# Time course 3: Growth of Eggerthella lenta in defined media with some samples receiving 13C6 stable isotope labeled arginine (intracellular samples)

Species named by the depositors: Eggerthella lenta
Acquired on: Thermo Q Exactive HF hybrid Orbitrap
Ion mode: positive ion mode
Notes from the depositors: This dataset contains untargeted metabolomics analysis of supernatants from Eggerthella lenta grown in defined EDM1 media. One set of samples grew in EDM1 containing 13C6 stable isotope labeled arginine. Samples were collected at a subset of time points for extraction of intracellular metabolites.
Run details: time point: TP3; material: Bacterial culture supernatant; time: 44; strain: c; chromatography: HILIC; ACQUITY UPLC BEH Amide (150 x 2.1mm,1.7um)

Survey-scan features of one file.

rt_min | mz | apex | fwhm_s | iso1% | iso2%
4.09 | 166.0978 | 1.4e5 | 108 | - | -
4.09 | 197.1681 | 1.3e5 | 16 | - | -
4.09 | 231.1029 | 6.0e4 | 6 | - | -
4.09 | 97.9644 | 3.8e4 | 3 | - | -
4.09 | 140.1266 | 3.8e4 | 32 | - | -
4.11 | 198.1769 | 3.0e5 | 9 | - | -
4.11 | 192.1020 | 2.6e5 | 132 | - | -
4.11 | 214.0639 | 1.3e5 | 8 | - | -
4.11 | 99.9693 | 5.5e4 | 9 | - | -
4.11 | 336.3115 | 3.7e4 | 10 | - | -
4.11 | 300.2024 | 3.4e4 | 6 | - | -
4.12 | 183.9850 | 1.2e5 | 2 | - | -
4.12 | 214.1240 | 7.5e4 | 8 | - | -
4.12 | 144.9889 | 6.3e4 | 6 | - | -
4.13 | 214.1464 | 3.0e5 | 19 | - | -
4.13 | 260.2589 | 6.2e4 | 21 | - | -
4.13 | 60.0575 | 3.7e4 | 4 | - | -
4.16 | 239.1758 | 2.6e5 | 12 | - | -
4.16 | 159.1211 | 2.0e5 | 215 | - | -
4.16 | 214.1306 | 6.4e4 | 10 | - | -
4.16 | 181.1335 | 4.2e4 | 4 | - | -
4.16 | 213.9751 | 3.9e4 | 4 | - | -
4.17 | 196.1836 | 9.5e4 | 8 | - | -
4.17 | 214.1258 | 8.2e4 | 3 | - | -
4.17 | 198.1957 | 7.8e4 | 8 | - | -
4.17 | 228.0083 | 4.3e4 | 7 | - | -
4.19 | 196.1615 | 2.6e5 | 17 | - | -
4.19 | 343.2122 | 4.9e4 | 39 | - | -
4.19 | 240.1786 | 4.8e4 | 8 | - | -
4.19 | 60.0576 | 4.7e4 | 5 | - | -
4.20 | 60.0640 | 1.1e5 | 12 | - | -
4.20 | 227.2197 | 4.1e4 | 7 | - | -
4.21 | 214.0590 | 9.2e4 | 5 | - | -
4.22 | 106.0498 | 3.7e4 | 3 | - | -
4.23 | 213.2076 | 9.0e4 | 19 | - | -
4.23 | 214.9773 | 8.7e4 | 13 | - | -
4.23 | 78.0422 | 5.2e4 | 6 | - | -
4.24 | 331.2054 | 1.3e5 | 24 | - | -
4.24 | 215.1036 | 1.0e5 | 10 | - | -
4.24 | 141.9907 | 4.9e4 | 6 | - | -
4.25 | 141.9891 | 7.1e4 | 21 | - | -
4.25 | 214.1231 | 6.3e4 | 9 | - | -
4.25 | 231.1302 | 5.7e4 | 8 | - | -
4.25 | 196.1882 | 5.0e4 | 19 | - | -
4.26 | 214.1122 | 2.1e5 | 8 | - | -
4.26 | 196.1836 | 9.2e4 | 4 | - | -
4.26 | 182.9977 | 7.8e4 | 19 | - | -
4.26 | 89.0598 | 7.1e4 | 32 | - | -
4.26 | 183.0029 | 4.3e4 | 7 | - | -
4.27 | 196.1528 | 8.5e4 | 6 | - | -
4.27 | 214.0448 | 4.5e4 | 7 | - | -
4.27 | 336.3115 | 4.2e4 | 3 | - | -
4.27 | 228.0083 | 4.0e4 | 8 | - | -
4.27 | 169.1702 | 3.5e4 | 4 | - | -
4.28 | 195.1234 | 1.3e5 | 15 | - | -
4.28 | 96.9611 | 1.2e5 | 21 | - | -
4.28 | 99.9679 | 5.2e4 | 12 | - | -
4.28 | 140.9668 | 5.2e4 | 14 | - | -
4.28 | 78.0423 | 5.1e4 | 12 | - | -
4.28 | 176.1439 | 4.3e4 | 8 | - | -
4.28 | 103.1312 | 4.1e4 | 13 | - | -
4.28 | 156.1385 | 3.8e4 | 14 | - | -
4.28 | 106.0501 | 3.7e4 | 7 | - | -
4.28 | 248.8630 | 3.7e4 | 6 | - | -
4.28 | 256.1761 | 3.7e4 | 6 | - | -
4.28 | 176.1287 | 3.5e4 | 3 | - | -
4.28 | 651.6802 | 3.4e4 | 6 | - | -
4.30 | 60.0446 | 5.1e5 | 51 | - | -
4.30 | 110.5219 | 4.8e4 | 8 | - | -
4.30 | 184.1336 | 4.4e4 | 16 | - | -
4.30 | 129.9587 | 1.6e5 | 30 | - | -
4.30 | 214.0604 | 9.0e4 | 6 | - | -
4.30 | 245.1144 | 4.6e4 | 17 | - | -
4.30 | 183.0016 | 4.3e4 | 20 | - | -
4.30 | 210.1848 | 4.0e4 | 3 | - | -
4.30 | 197.1657 | 3.7e4 | 24 | - | -
4.30 | 198.2364 | 3.6e4 | 22 | - | -
4.30 | 181.1335 | 3.4e4 | 6 | - | -
4.31 | 214.0335 | 3.0e5 | 11 | - | -
4.31 | 182.9758 | 1.8e5 | 24 | - | -
4.31 | 214.0673 | 1.6e5 | 4 | - | -
4.31 | 125.0905 | 6.8e4 | 10 | - | -
4.31 | 217.0978 | 5.4e4 | 2 | - | -
4.31 | 141.1025 | 4.8e4 | 38 | - | -
4.31 | 152.0475 | 4.7e4 | 33 | - | -
4.31 | 117.1104 | 4.7e4 | 32 | - | -
4.31 | 408.7879 | 4.1e4 | 8 | - | -
4.31 | 313.9289 | 3.7e4 | 9 | - | -
4.31 | 332.2082 | 3.7e4 | 2 | - | -
4.32 | 100.9321 | 2.7e5 | 18 | - | -
4.32 | 130.0864 | 2.2e5 | 57 | - | -
4.32 | 196.1211 | 8.2e4 | 10 | - | -
4.32 | 74.0852 | 4.5e4 | 14 | - | -
4.32 | 99.0137 | 3.9e4 | 3 | - | -
4.33 | 198.1770 | 3.3e5 | 39 | - | -
4.33 | 182.9693 | 6.1e4 | 17 | - | -
4.33 | 144.9887 | 5.8e4 | 8 | - | -
4.34 | 152.0707 | 4.8e4 | 14 | - | -
4.34 | 218.0911 | 4.6e4 | 20 | - | -
4.34 | 227.2196 | 3.7e4 | 6 | - | -
